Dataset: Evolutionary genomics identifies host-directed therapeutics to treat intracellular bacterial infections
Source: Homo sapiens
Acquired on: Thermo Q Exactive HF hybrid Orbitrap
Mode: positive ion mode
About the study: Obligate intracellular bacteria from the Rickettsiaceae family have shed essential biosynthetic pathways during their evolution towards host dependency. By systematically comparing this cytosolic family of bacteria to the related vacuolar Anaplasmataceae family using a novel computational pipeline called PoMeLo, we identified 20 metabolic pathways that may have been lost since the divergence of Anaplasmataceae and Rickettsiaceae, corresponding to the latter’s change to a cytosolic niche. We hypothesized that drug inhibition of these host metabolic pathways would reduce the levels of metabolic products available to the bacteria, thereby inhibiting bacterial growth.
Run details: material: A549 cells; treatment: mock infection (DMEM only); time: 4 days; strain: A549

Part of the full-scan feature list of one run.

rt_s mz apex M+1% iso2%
598 1455.0016 1.6e6 - -
598 958.7856 1.5e6 - -
598 362.0025 1.3e6 - -
598 984.8016 1.1e6 54 -
598 1002.8481 1.1e6 78 -
599 1016.8649 3.5e6 74 -
599 883.7582 2.9e6 - -
599 1447.2496 9.8e5 - -
599 753.7161 1.3e6 39 -
599 1446.8243 1.0e6 91 -
600 1451.9867 9.4e6 98 43
600 911.7818 4.6e6 57 -
600 603.5348 4.0e6 44 14
600 826.7284 2.9e6 49 -
600 1531.1313 1.6e6 77 40
600 361.7517 1.6e6 45 -
600 1517.1169 1.3e6 - -
600 361.7661 1.2e6 40 -
600 362.0169 1.1e6 - -
600 951.7412 9.6e5 - -
600 926.8164 3.7e6 65 -
600 1448.2538 1.0e6 - -
600 1042.8787 9.8e5 51 -
600 1032.8870 8.5e5 - -
600 987.8123 1.3e6 97 -
601 954.8479 9.7e6 65 -
601 752.7128 3.0e6 - -
601 953.8351 1.4e6 - -
601 938.8066 1.3e6 63 -
601 966.8480 6.5e6 67 -
601 852.7440 6.2e6 61 -
601 980.8634 5.3e6 65 -
601 878.7610 2.8e6 - -
601 876.7116 1.3e6 31 -
601 1518.1187 1.0e6 - -
602 1479.0093 2.0e6 54 -
602 1477.0680 1.9e6 - -
603 715.6210 4.4e6 27 -
603 1456.0255 4.3e6 81 48
603 838.7863 3.7e6 58 -
603 952.7746 2.1e6 85 -
603 369.3513 2.6e6 33 -
604 908.7696 8.8e6 66 -
604 1476.0625 6.9e6 - -
604 495.4406 1.8e6 - -
604 714.6181 6.6e6 - -
604 851.7864 3.3e6 84 -
604 880.7693 1.0e6 - -
604 1577.3711 1.0e6 - -
605 837.7713 1.4e6 - -
605 1478.0029 2.8e6 - -
605 301.7974 2.6e6 - -
605 934.7852 7.8e6 72 -
605 850.7758 6.7e6 - -
605 799.6778 4.3e6 70 -
605 905.7828 9.3e5 - -
605 810.7472 9.0e5 - -
606 1571.4114 2.4e6 88 -
606 524.4756 1.3e6 - -
606 301.7870 2.6e6 - -
606 1597.4295 1.9e6 68 -
606 612.5559 1.2e6 - -
606 815.6537 9.1e5 - -
607 877.8048 6.8e6 - -
607 521.4564 6.7e6 38 -
607 824.7529 4.4e6 - -
607 999.8214 4.1e6 - -
607 1436.0400 2.5e6 67 -
607 841.6693 2.3e6 74 -
607 551.4953 1.2e6 - -
607 1482.0402 9.4e5 - -
607 821.3150 8.8e5 - -
607 258.0974 8.9e5 - -
607 801.6856 8.8e5 - -
608 523.4723 3.3e6 - -
608 822.0738 1.4e6 49 -
608 610.5404 9.8e5 - -
608 825.6943 1.1e7 55 19
608 1499.0690 8.5e6 96 47
608 821.8334 2.4e6 - -
608 820.2953 1.1e6 113 -
608 928.7441 1.1e6 - -
608 819.3892 9.0e5 - -
609 547.4722 6.9e6 39 -
609 1435.0378 3.8e6 - -
609 901.7252 1.8e6 - -
609 846.2880 1.1e6 - -
609 752.5643 8.8e5 - -
610 876.8002 1.1e7 - -
610 932.8549 9.8e6 28 -
610 930.7930 1.0e6 - -
611 998.8166 6.1e6 - -
611 1466.0073 2.0e6 - -
611 1444.0245 1.5e6 - -
611 301.7941 4.6e6 - -
611 863.7845 2.6e6 - -
611 1078.9320 1.0e6 - -
611 959.7453 1.0e6 64 -
611 349.2046 8.8e5 - -
611 575.5033 9.6e6 45 -
611 1464.0620 2.1e6 - -
611 846.3094 1.8e6 - -
612 852.7106 8.5e6 - -
612 903.8197 6.7e6 - -
612 301.7891 6.4e6 - -
612 980.8062 3.8e6 78 36
612 867.6842 2.7e6 63 -
612 782.7238 1.5e6 - -
612 549.5085 9.0e5 - -
612 848.1537 2.2e6 - -
612 845.3373 1.3e6 - -
612 1467.0103 1.3e6 - -
613 1077.9306 1.7e6 - -
613 902.8169 1.0e7 - -
613 853.7152 2.8e6 - -
613 1051.9130 1.6e6 - -
613 393.2310 1.1e6 - -
614 573.4881 2.1e6 - -
614 1487.0662 1.7e6 78 55
614 928.7797 1.4e6 92 -
614 1025.8956 1.0e6 - -
615 1052.9185 1.4e6 - -
615 783.7259 9.6e5 - -
615 877.7257 8.7e6 58 -
615 893.6990 1.7e6 75 42
615 866.7593 1.1e6 - -
616 928.8303 5.6e6 - -
616 1024.8302 3.5e6 79 -
616 601.5188 2.3e6 42 -
616 1050.8475 1.6e6 - -
616 612.5560 8.9e5 - -
616 911.7891 5.9e6 - -
616 960.8006 2.3e6 - -
616 224.1754 1.3e6 - -
616 488.4056 1.1e6 - -
617 1407.0170 1.8e6 - -
617 1427.9913 1.5e6 96 -
617 574.4914 1.2e6 - -
617 638.6557 1.1e6 - -
617 967.8520 2.9e6 - -
617 986.8182 1.6e6 72 -
617 1455.0117 1.4e6 - -
618 301.7948 5.5e6 - -
618 927.7418 5.0e6 72 -
618 779.7314 1.7e6 - -
618 902.7297 1.5e6 - -
618 1051.8531 1.2e6 - -
618 929.8351 3.5e6 - -
618 1432.0255 2.7e6 62 47
618 1406.0102 2.2e6 - -
618 230.6990 2.0e6 - -
618 990.8386 1.4e6 - -
618 892.7787 8.5e5 - -
619 1454.0073 1.6e6 - -
619 1408.0236 1.3e6 - -
619 230.9496 1.3e6 - -
619 752.7120 9.4e5 - -
619 610.5408 9.3e5 - -
619 1006.8794 1.2e7 75 -
619 910.7854 9.3e6 - -
619 978.8470 3.5e6 65 -
619 230.6917 1.9e6 - -
619 1052.8519 1.4e6 57 -
619 943.7148 1.3e6 84 -
619 230.9426 1.2e6 - -
619 237.4535 1.1e6 - -
619 1456.0176 1.1e6 - -
619 969.7316 9.3e5 84 -
619 1018.8797 8.6e6 79 -
619 1459.0441 4.3e6 - -
619 778.7280 2.7e6 - -
619 852.7494 2.1e6 71 -
619 237.1955 1.4e6 43 -
619 237.2030 1.3e6 47 -
619 237.4465 1.1e6 - -
619 991.8456 9.4e5 - -
620 1032.8953 1.0e7 53 -
620 878.7599 6.7e6 74 -
620 953.7571 3.9e6 68 -
620 963.8176 3.6e6 74 42
620 603.5346 3.3e6 50 -
620 989.8284 1.6e6 - -
620 1004.8643 1.8e6 79 -
620 874.2361 1.0e6 - -
621 1458.0413 4.8e6 - -
621 301.7866 2.3e6 - -
621 666.6872 1.0e6 - -
621 1460.0484 2.3e6 - -
622 804.7438 3.4e6 59 22
622 1480.0193 3.3e6 96 65
622 1058.9107 1.2e6 77 -
622 1045.8990 9.9e5 - -
622 873.8734 1.3e6 - -
623 956.8065 9.0e6 67 24
623 904.7768 3.3e6 83 -
623 664.5869 8.6e5 - -
624 930.7917 4.5e6 62 -
624 941.8312 1.5e6 - -
624 839.7092 1.5e6 52 -
625 872.8505 1.5e6 - -
625 1044.8956 1.5e6 - -
625 1501.0834 2.8e6 90 49
626 224.6989 1.9e6 - -
626 509.4930 1.7e6 - -
626 1463.0668 1.3e6 - -
626 224.9429 1.3e6 - -
626 224.9496 1.3e6 - -
626 939.8579 9.2e5 - -
626 936.8003 9.0e6 68 -
626 954.8461 3.7e6 70 -
626 865.7255 2.4e6 59 -
626 868.7754 1.2e6 - -
626 985.8893 1.2e6 - -
626 488.4056 9.3e5 - -
626 972.8857 1.0e6 - -
627 962.8160 4.5e6 - -
627 1027.8510 2.2e6 63 29
627 919.7148 1.7e6 61 -
627 938.8573 1.5e6 - -
627 231.2030 1.1e6 - -
627 652.6717 9.1e5 - -
627 895.7925 8.5e5 - -
627 903.7416 1.1e7 56 14
627 1008.8945 7.8e6 67 31
627 929.7572 6.5e6 60 16
627 535.5088 3.8e6 40 -
627 859.7167 1.7e6 - -
627 911.7449 1.3e6 63 -
628 885.7307 4.2e6 69 24
628 742.6499 2.3e6 46 -
628 955.7725 2.2e6 - -
628 891.7423 1.8e6 50 -
628 561.5244 1.5e6 - -
628 609.5244 1.2e6 - -
628 964.8696 4.1e6 72 -
628 1020.8963 3.6e6 - -
628 716.6342 2.3e6 47 -
628 224.6919 1.9e6 29 -
628 231.1962 1.3e6 - -
628 979.7727 9.4e5 66 -
628 1009.8423 9.0e5 - -
628 945.7290 8.6e5 - -
629 1000.8326 9.3e6 75 -
629 994.8799 9.1e6 70 27
629 982.8215 4.2e6 65 35
629 828.7465 1.8e6 - -
629 548.5041 1.6e6 - -
629 857.8281 1.3e6 72 -
629 1464.0714 1.2e6 - -
629 1022.9016 1.1e6 - -
629 597.4881 1.0e6 - -
629 231.4472 8.4e5 - -
629 831.8048 1.1e7 - -
629 990.8858 1.2e6 66 -
629 1489.0829 1.0e6 115 -
629 801.6941 9.8e5 - -
629 369.3518 7.3e6 30 -
629 899.8754 6.8e6 57 23
629 866.8172 4.7e6 57 -
629 913.8909 4.7e6 65 -
629 1264.1750 2.4e6 - -
629 1263.1705 1.5e6 - -
629 885.8603 1.2e6 - -
630 908.8544 6.2e6 30 -
630 482.4053 9.5e5 - -
630 827.7104 9.2e6 46 -
630 880.8262 4.2e6 45 -
630 895.8435 2.4e6 - -
630 832.8084 2.3e6 - -
630 821.3976 1.3e6 - -
630 304.1754 1.2e6 - -
631 956.8065 4.0e6 85 -
631 847.3497 2.4e6 - -
631 459.3545 2.0e6 - -
631 843.6847 1.3e6 - -
631 852.7842 8.9e6 - -
631 523.4723 5.7e6 44 -
631 828.7902 4.2e6 - -
631 869.6994 3.1e6 56 -
631 837.7726 2.7e6 - -
631 300.1446 2.3e6 - -
631 570.5476 2.2e6 - -
631 876.2511 1.7e6 - -
631 873.3013 1.1e6 - -
632 822.3270 1.4e6 - -
632 891.8106 5.3e6 - -
632 921.8584 4.8e6 - -
632 874.8659 3.6e6 - -
632 823.8488 2.1e6 - -
632 228.1051 1.7e6 - -
632 878.8053 1.1e7 47 -
632 550.4911 8.0e6 - -
632 604.5387 3.3e6 - -
632 849.1998 1.9e6 - -
633 905.8357 1.1e7 - -
633 1026.8471 2.7e6 - -
633 1047.9142 1.5e6 - -
633 824.7147 1.4e6 - -
633 552.5070 1.3e6 - -
633 848.3212 2.8e6 73 -
633 829.7212 2.0e6 - -
634 341.2436 1.6e6 - -
634 551.5035 3.9e6 - -
634 874.3386 2.2e6 - -
634 850.1737 2.9e6 - -
634 988.8328 1.3e6 - -
634 229.7087 1.0e6 - -
635 577.5193 1.1e7 52 -
635 853.7896 1.4e6 - -
635 875.2619 3.0e6 - -
635 547.4725 1.6e6 - -
636 301.7930 7.8e6 - -
636 603.5349 7.4e6 - -
636 1046.9114 1.9e6 - -
636 950.8736 1.5e6 - -
636 1053.9295 1.3e6 - -
636 236.2123 9.5e5 - -
636 830.7596 3.3e6 - -
636 823.7127 1.3e6 - -
636 1079.9448 1.1e6 - -
637 258.0977 1.2e6 - -
637 339.2893 1.5e6 - -
638 875.8900 3.8e6 - -
638 873.2984 1.8e6 - -
638 521.5125 1.4e6 - -
638 982.8230 4.2e6 75 -
638 874.8669 3.6e6 62 -
638 874.9155 2.3e6 - -
638 868.7777 2.0e6 64 -
638 848.3257 1.4e6 - -
639 938.8161 9.7e6 - -
639 896.7182 1.7e6 - -
639 601.5194 3.2e6 - -
639 1452.0730 1.5e6 - -
640 225.2033 3.3e6 29 -
640 225.4539 2.3e6 - -
640 1478.0852 1.7e6 - -
640 354.2850 3.4e6 - -
640 881.7437 3.2e6 - -
640 921.7301 2.4e6 - -
640 1046.9121 1.7e6 - -
640 930.7644 1.0e6 - -
640 957.8145 9.3e5 - -
640 894.7924 4.7e6 63 -
640 895.7144 2.3e6 - -
640 831.7622 1.9e6 - -
640 1451.0677 1.6e6 - -
640 1503.0986 1.4e6 68 -
640 629.5512 9.8e5 - -
641 939.8208 7.5e6 - -
641 957.8678 4.7e6 - -
641 906.7544 4.1e6 - -
641 810.7557 2.9e6 58 -
641 920.8064 2.5e6 57 -
641 1477.0837 2.0e6 - -
641 507.4776 1.5e6 - -
641 805.7498 9.8e5 - -
641 1479.0887 8.9e5 - -
641 958.8225 7.9e6 56 -
642 964.8308 5.3e6 78 -
642 754.7286 1.5e6 - -
642 865.8411 1.0e6 - -
642 956.8101 9.7e5 - -
642 424.3635 9.2e5 - -
642 956.8621 5.9e6 - -
642 225.1962 4.7e6 - -
642 225.4470 2.9e6 - -
642 929.7581 1.3e6 - -
642 981.7899 1.2e6 - -
642 900.3116 1.1e6 - -
643 1034.9113 3.1e6 - -
643 955.7741 2.5e6 - -
643 1021.8984 2.4e6 - -
643 1072.9243 9.3e5 - -
643 864.8375 1.7e6 - -
643 1060.9263 1.3e6 100 -
643 369.3517 1.2e6 - -
643 763.7185 8.5e5 - -
643 876.8364 3.9e6 75 -
643 301.7974 2.7e6 - -
643 850.8211 2.0e6 - -
643 666.6873 9.5e5 - -
643 624.6406 9.0e5 - -
644 781.7482 6.6e6 29 -
644 1035.9143 2.3e6 - -
644 956.7740 1.8e6 - -
644 901.2936 1.6e6 - -
644 237.7006 9.3e5 - -
644 932.8069 1.1e7 75 -
644 509.4932 2.2e6 45 -
644 992.8530 1.5e6 - -
645 880.7811 9.9e6 78 -
645 563.5043 1.5e6 - -
645 789.7339 1.5e6 - -
645 841.7265 1.3e6 - -
645 649.5199 1.1e6 - -
645 912.7517 1.0e6 - -
645 627.5349 8.9e5 - -
645 623.5044 8.7e5 - -
645 809.7704 1.5e6 - -
